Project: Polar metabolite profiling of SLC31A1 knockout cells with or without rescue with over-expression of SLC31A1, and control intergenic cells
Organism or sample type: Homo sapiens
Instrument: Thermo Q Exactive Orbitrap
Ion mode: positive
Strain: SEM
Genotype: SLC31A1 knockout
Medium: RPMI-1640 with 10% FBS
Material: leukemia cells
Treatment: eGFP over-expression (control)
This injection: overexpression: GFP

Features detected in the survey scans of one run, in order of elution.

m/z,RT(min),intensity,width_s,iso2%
291.123,1.85,1.3e6,13,-
151.098,1.85,1.3e6,13,-
502.293,1.85,1.2e6,17,-
777.560,1.85,1.1e6,38,-
307.154,1.85,9.1e5,6,-
446.993,1.85,8.3e5,8,-
255.122,1.85,5.8e5,9,-
272.222,1.88,2.6e6,14,-
162.076,1.88,1.9e6,11,-
482.324,1.88,1.8e6,21,-
144.102,1.88,1.2e6,13,-
327.008,1.88,1.0e6,14,-
293.196,1.88,9.2e5,9,-
294.227,1.88,6.4e5,8,-
334.259,1.88,5.4e5,6,-
216.159,1.88,5.2e5,13,-
290.171,1.90,2.3e6,11,-
239.128,1.90,1.9e6,9,-
502.041,1.90,1.7e6,17,-
309.227,1.90,1.6e6,11,-
246.145,1.90,1.5e6,9,-
257.124,1.90,1.4e6,8,-
501.115,1.90,1.4e6,16,-
388.212,1.90,1.4e6,27,-
787.666,1.90,1.2e6,27,-
427.390,1.90,1.2e6,21,-
373.183,1.90,1.1e6,13,-
298.151,1.90,1.1e6,13,-
362.204,1.90,1.0e6,8,-
424.027,1.90,1.0e6,8,-
374.204,1.90,9.1e5,14,-
315.178,1.90,9.1e5,16,-
330.177,1.90,8.7e5,9,-
306.125,1.90,8.6e5,8,-
305.138,1.90,8.1e5,14,-
149.053,1.90,7.6e5,9,-
508.376,1.90,7.5e5,13,-
228.149,1.90,7.4e5,9,-
544.340,1.90,7.2e5,6,-
211.169,1.90,7.1e5,11,-
171.138,1.90,6.6e5,14,-
414.210,1.90,5.4e5,9,-
292.110,1.90,4.4e5,6,-
158.154,1.93,2.5e6,11,-
235.154,1.93,1.2e6,6,-
301.163,1.93,1.0e6,21,-
278.094,1.93,1.0e6,8,-
126.103,1.93,9.3e5,21,-
193.159,1.93,7.6e5,9,-
397.158,1.93,7.1e5,13,-
289.151,1.93,6.3e5,6,-
494.325,1.93,5.4e5,16,-
192.138,1.96,1.6e6,13,-
318.177,1.96,1.3e6,13,-
219.123,1.96,1.2e6,8,-
236.149,1.96,1.0e6,10,-
214.180,1.96,8.7e5,22,-
214.119,1.96,7.8e5,14,-
244.129,1.96,7.7e5,6,-
486.242,1.96,5.0e5,8,-
224.164,1.98,2.5e6,13,-
256.191,1.98,1.8e6,13,-
370.183,1.98,1.4e6,16,-
288.217,1.98,1.3e6,22,-
391.194,1.98,1.2e6,13,-
529.249,1.98,1.2e6,14,-
477.242,1.98,1.1e6,13,-
207.159,1.98,1.0e6,10,-
209.154,1.98,9.4e5,11,-
487.099,1.98,9.1e5,11,-
271.151,1.98,9.1e5,8,-
457.216,1.98,7.9e5,8,-
309.177,1.98,7.6e5,6,-
295.211,1.98,7.0e5,10,-
288.290,1.98,6.7e5,14,-
130.086,2.01,2.3e6,17,-
520.333,2.01,2.1e6,11,-
286.151,2.01,2.0e6,19,-
220.133,2.01,2.0e6,11,-
356.014,2.01,1.9e6,11,-
307.161,2.01,1.8e6,10,-
352.132,2.01,1.7e6,8,-
373.062,2.01,1.7e6,8,-
473.084,2.01,1.6e6,11,-
378.987,2.01,1.6e6,11,-
564.360,2.01,1.6e6,11,-
393.209,2.01,1.5e6,14,-
277.150,2.01,1.4e6,14,-
228.134,2.01,1.3e6,8,-
305.146,2.01,1.2e6,8,-
273.119,2.01,1.0e6,10,-
243.145,2.01,8.2e5,11,-
286.201,2.01,8.0e5,11,-
497.222,2.01,7.6e5,8,-
173.092,2.01,6.8e5,10,-
114.037,2.04,2.4e6,8,-
520.509,2.04,2.3e6,27,-
445.216,2.04,2.2e6,14,-
129.066,2.04,2.0e6,14,-
264.217,2.04,1.9e6,11,-
256.127,2.04,1.7e6,6,-
112.076,2.04,1.6e6,14,-
123.080,2.04,1.5e6,14,-
88.076,2.04,1.4e6,109,-
141.102,2.04,1.3e6,11,-
329.316,2.04,1.2e6,17,-
330.152,2.04,1.2e6,10,-
324.165,2.04,1.2e6,8,-
413.176,2.04,1.1e6,6,-
345.152,2.04,9.2e5,10,-
381.209,2.04,9.0e5,11,-
603.282,2.04,8.8e5,11,-
332.168,2.04,8.4e5,6,-
547.258,2.04,8.3e5,17,-
216.196,2.04,8.3e5,8,-
324.142,2.04,8.0e5,8,-
549.274,2.04,8.0e5,17,-
254.088,2.04,7.8e5,11,-
252.060,2.04,7.4e5,8,-
268.263,2.04,6.3e5,14,-
195.099,2.04,6.3e5,13,-
256.104,2.04,5.0e5,13,-
262.201,2.04,4.9e5,8,-
237.133,2.04,4.5e5,6,-
438.267,2.06,2.4e6,10,-
250.063,2.06,2.4e6,10,-
274.217,2.06,2.3e6,10,-
313.125,2.06,2.2e6,14,-
237.169,2.06,2.2e6,8,-
140.107,2.06,2.1e6,11,-
274.214,2.06,1.5e6,10,-
379.194,2.06,1.5e6,10,-
170.125,2.06,1.4e6,8,-
385.158,2.06,1.3e6,16,-
465.242,2.06,1.3e6,13,-
401.176,2.06,1.1e6,10,-
436.252,2.06,1.1e6,6,-
499.224,2.06,9.3e5,8,-
241.170,2.06,9.2e5,14,-
346.157,2.06,7.3e5,6,-
280.139,2.06,7.2e5,6,-
463.226,2.06,6.9e5,8,-
442.216,2.06,6.7e5,8,-
340.136,2.06,5.8e5,6,-
170.108,2.06,5.5e5,8,-
367.147,2.09,2.2e6,14,-
358.183,2.09,1.8e6,13,-
485.206,2.09,1.7e6,10,-
347.167,2.09,1.5e6,13,-
328.159,2.09,1.4e6,8,-
198.185,2.09,1.3e6,14,-
517.249,2.09,1.2e6,14,-
232.129,2.09,1.1e6,8,-
510.300,2.09,9.1e5,8,-
181.170,2.09,8.5e5,11,-
432.311,2.09,8.0e5,6,-
168.138,2.09,6.5e5,78,-
236.047,2.11,2.2e6,8,-
158.081,2.11,2.0e6,6,-
315.264,2.11,2.0e6,8,-
122.071,2.11,2.0e6,8,-
299.132,2.11,1.9e6,8,-
337.137,2.11,1.9e6,16,-
431.199,2.11,1.8e6,18,-
571.256,2.11,1.7e6,10,-
101.071,2.11,1.6e6,14,-
97.076,2.11,1.6e6,6,-
158.092,2.11,1.6e6,16,-
110.071,2.11,1.4e6,11,-
115.087,2.11,1.4e6,17,-
327.201,2.11,1.4e6,8,-
179.092,2.11,1.4e6,6,-
158.118,2.11,1.2e6,13,-
453.195,2.11,1.1e6,16,-
475.225,2.11,1.0e6,17,-
163.098,2.11,1.0e6,8,-
117.091,2.11,9.2e5,8,-
257.135,2.11,8.6e5,8,-
326.157,2.11,8.3e5,10,-
135.101,2.11,8.1e5,13,-
266.223,2.11,8.1e5,13,-
265.150,2.14,2.4e6,6,-
137.082,2.14,2.4e6,6,-
212.164,2.14,2.3e6,10,-
505.248,2.14,2.3e6,11,-
224.078,2.14,2.3e6,16,-
156.077,2.14,2.2e6,16,-
115.050,2.14,2.0e6,14,-
188.103,2.14,1.9e6,17,-
71.060,2.14,1.7e6,11,-
155.118,2.14,1.7e6,10,-
485.223,2.14,1.6e6,17,-
74.060,2.14,1.5e6,16,-
230.125,2.14,1.5e6,10,-
439.180,2.14,1.5e6,11,-
146.092,2.14,1.3e6,6,-
471.206,2.14,1.3e6,10,-
230.175,2.14,1.2e6,6,-
409.169,2.14,1.2e6,10,-
430.216,2.14,1.1e6,14,-
503.232,2.14,1.0e6,14,-
387.139,2.14,1.0e6,6,-
643.288,2.14,1.0e6,11,-
346.183,2.14,1.0e6,8,-
149.082,2.14,1.0e6,8,-
238.044,2.14,9.9e5,6,-
516.009,2.14,9.7e5,8,-
156.138,2.14,9.6e5,14,-
296.110,2.14,9.6e5,13,-
557.239,2.14,9.1e5,10,-
165.112,2.14,9.0e5,8,-
419.200,2.14,9.0e5,11,-
140.045,2.14,8.7e5,13,-
314.157,2.14,8.6e5,14,-
412.191,2.14,8.4e5,10,-
217.093,2.14,8.4e5,6,-
589.281,2.14,8.3e5,11,-
212.078,2.14,8.2e5,10,-
473.208,2.14,7.9e5,11,-
296.170,2.14,6.7e5,11,-
167.118,2.14,6.6e5,11,-
235.118,2.14,6.4e5,10,-
312.141,2.14,5.8e5,14,-
202.217,2.14,4.7e5,21,-
478.273,2.14,4.6e5,10,-
387.173,2.17,2.5e6,10,-
527.230,2.17,2.3e6,8,-
441.196,2.17,2.2e6,11,-
421.215,2.17,2.2e6,10,-
337.183,2.17,2.1e6,6,-
335.167,2.17,2.1e6,8,-
427.096,2.17,2.0e6,8,-
429.196,2.17,1.9e6,11,-
262.151,2.17,1.7e6,11,-
212.100,2.17,1.6e6,11,-
461.222,2.17,1.5e6,10,-
599.263,2.17,1.4e6,8,-
287.233,2.17,1.3e6,6,-
282.131,2.17,1.3e6,10,-
270.131,2.17,1.2e6,8,-
184.170,2.17,1.2e6,8,-
397.169,2.17,1.2e6,11,-
369.150,2.17,1.1e6,8,-
427.180,2.17,1.1e6,10,-
301.125,2.17,1.1e6,16,-
144.077,2.17,1.1e6,11,-
631.289,2.17,1.1e6,13,-
459.206,2.17,1.1e6,8,-
174.149,2.17,1.1e6,16,-
377.189,2.17,9.7e5,39,-
161.092,2.17,9.6e5,13,-
242.088,2.17,9.1e5,8,-
179.128,2.17,8.7e5,10,-
545.257,2.17,8.6e5,8,-
229.093,2.17,8.4e5,6,-
198.149,2.17,8.2e5,8,-
261.119,2.17,7.5e5,10,-
513.229,2.17,7.3e5,10,-
228.109,2.17,7.0e5,10,-
165.102,2.17,6.8e5,8,-
493.248,2.17,6.5e5,6,-
577.280,2.17,6.4e5,6,-
145.072,2.17,6.0e5,51,-
459.171,2.17,5.9e5,6,-
206.092,2.17,5.3e5,10,-
197.127,2.17,5.0e5,21,-
357.150,2.19,2.5e6,13,-
441.182,2.19,2.3e6,11,-
284.133,2.19,1.1e6,10,-
343.146,2.19,1.1e6,14,-
587.263,2.19,1.0e6,10,-
466.274,2.19,9.9e5,10,-
365.009,2.19,9.4e5,11,-
513.212,2.19,8.7e5,13,-
429.182,2.19,6.8e5,32,-
187.144,2.19,6.7e5,14,-
375.173,2.19,6.2e5,10,-
154.123,2.19,5.3e5,11,-
369.352,2.22,7.8e5,18,-
142.123,2.22,6.1e5,14,-
194.118,2.22,5.6e5,109,-
152.047,2.22,4.2e5,145,-
109.101,2.25,3.5e5,88,-
144.138,2.25,3.3e5,83,-
190.107,2.27,1.3e6,171,-
178.097,2.27,6.2e5,56,-
246.206,2.27,5.2e5,40,-
313.967,2.27,3.9e5,13,-
194.085,2.27,3.7e5,13,-
792.590,2.27,3.3e5,10,-
432.040,2.27,2.9e5,14,-
132.102,2.30,1.6e6,96,-
184.060,2.30,1.4e6,19,-
177.112,2.30,1.3e6,24,-
196.097,2.30,1.2e6,16,-
312.011,2.30,9.5e5,30,-
197.092,2.30,5.3e5,66,-
308.070,2.30,4.7e5,37,-
355.134,2.30,3.7e5,13,-
314.181,2.30,3.4e5,10,-
272.186,2.30,3.4e5,14,-
217.104,2.33,1.3e6,21,-
174.112,2.33,6.5e5,39,-
404.076,2.33,3.9e5,27,-
151.073,2.33,3.1e5,22,-
137.071,2.35,2.3e6,14,-
103.087,2.35,2.2e6,11,-
133.086,2.35,1.4e6,42,-
240.180,2.35,1.3e6,18,-
260.186,2.35,9.9e5,40,-
153.102,2.35,6.4e5,22,-
380.225,2.35,4.3e5,16,-
178.061,2.35,3.2e5,16,-
117.102,2.35,3.1e5,21,-
203.093,2.35,2.9e5,14,-
217.191,2.35,2.9e5,34,-
142.086,2.35,2.8e5,11,-
181.097,2.35,2.7e5,16,-
125.107,2.38,8.8e5,16,-
269.099,2.38,3.3e5,99,-
145.985,2.38,1.9e5,13,-
139.087,2.41,1.1e6,21,-
117.066,2.41,1.1e6,18,-
139.123,2.41,1.1e6,21,-
280.039,2.41,1.1e6,31,-
102.066,2.41,1.0e6,21,-
200.201,2.41,6.0e5,204,-
183.113,2.41,5.8e5,29,-
97.040,2.41,5.2e5,18,-
319.150,2.41,4.4e5,40,-
233.103,2.41,4.1e5,19,-
195.132,2.41,3.2e5,11,-
227.175,2.41,2.7e5,16,-
255.106,2.44,1.5e6,27,-
171.074,2.44,9.0e5,11,-
483.204,2.44,8.8e5,42,-
173.128,2.44,6.3e5,24,-
169.133,2.44,5.7e5,27,-
189.077,2.44,4.5e5,14,-
218.125,2.44,3.6e5,35,-
271.080,2.44,3.5e5,19,-
103.050,2.44,3.2e5,29,-
233.915,2.44,2.8e5,13,-
332.331,2.44,2.7e5,34,-
251.134,2.44,2.3e5,16,-
749.586,2.44,2.1e5,11,-
149.092,2.46,5.3e5,16,-
278.182,2.46,4.1e5,22,-
200.164,2.46,2.7e5,99,-
124.076,2.49,8.1e5,14,-
194.150,2.49,1.8e5,6,-
116.107,2.52,2.2e5,18,-
198.053,2.54,9.1e5,14,-
222.052,2.54,8.9e5,13,-
343.113,2.54,8.7e5,30,-
273.117,2.54,6.0e5,24,-
172.097,2.54,5.7e5,18,-
266.182,2.54,4.1e5,24,-
242.108,2.54,3.7e5,27,-
226.084,2.54,3.5e5,11,-
145.076,2.54,1.9e5,11,-
742.538,2.54,1.9e5,8,-
219.088,2.54,1.8e5,16,-
126.102,2.57,1.4e6,8,-
183.076,2.57,1.3e6,34,-
259.080,2.57,1.2e6,22,-
153.113,2.57,9.3e5,8,-
128.082,2.57,6.4e5,34,-
168.065,2.57,2.4e5,8,-
244.103,2.57,2.4e5,10,-
273.130,2.60,2.3e6,35,-
202.144,2.60,3.4e5,24,-
290.269,2.60,1.9e5,16,-
138.091,2.62,8.8e5,18,-
555.236,2.62,5.5e5,55,-
271.101,2.62,3.9e5,24,-
143.093,2.62,3.5e5,30,-
175.087,2.62,3.0e5,14,-
155.107,2.62,3.0e5,82,-
128.045,2.62,2.6e5,18,-
258.130,2.62,2.5e5,26,-
219.109,2.65,1.9e6,24,-
153.066,2.65,1.1e6,29,-
350.215,2.65,1.0e6,32,-
175.083,2.65,6.4e5,26,-
116.016,2.65,5.6e5,16,-
113.034,2.65,5.4e5,14,-
107.060,2.65,4.9e5,38,-
95.024,2.65,3.6e5,8,-
284.934,2.65,3.5e5,50,-
107.070,2.65,3.4e5,29,-
415.145,2.65,3.3e5,42,-
469.202,2.65,2.7e5,55,-
212.078,2.65,2.5e5,30,-
261.130,2.68,1.3e6,34,-
196.154,2.68,5.1e5,16,-
352.321,2.68,5.0e5,137,-
110.060,2.68,4.7e5,16,-
112.056,2.68,3.3e5,21,-
331.113,2.68,2.7e5,34,-
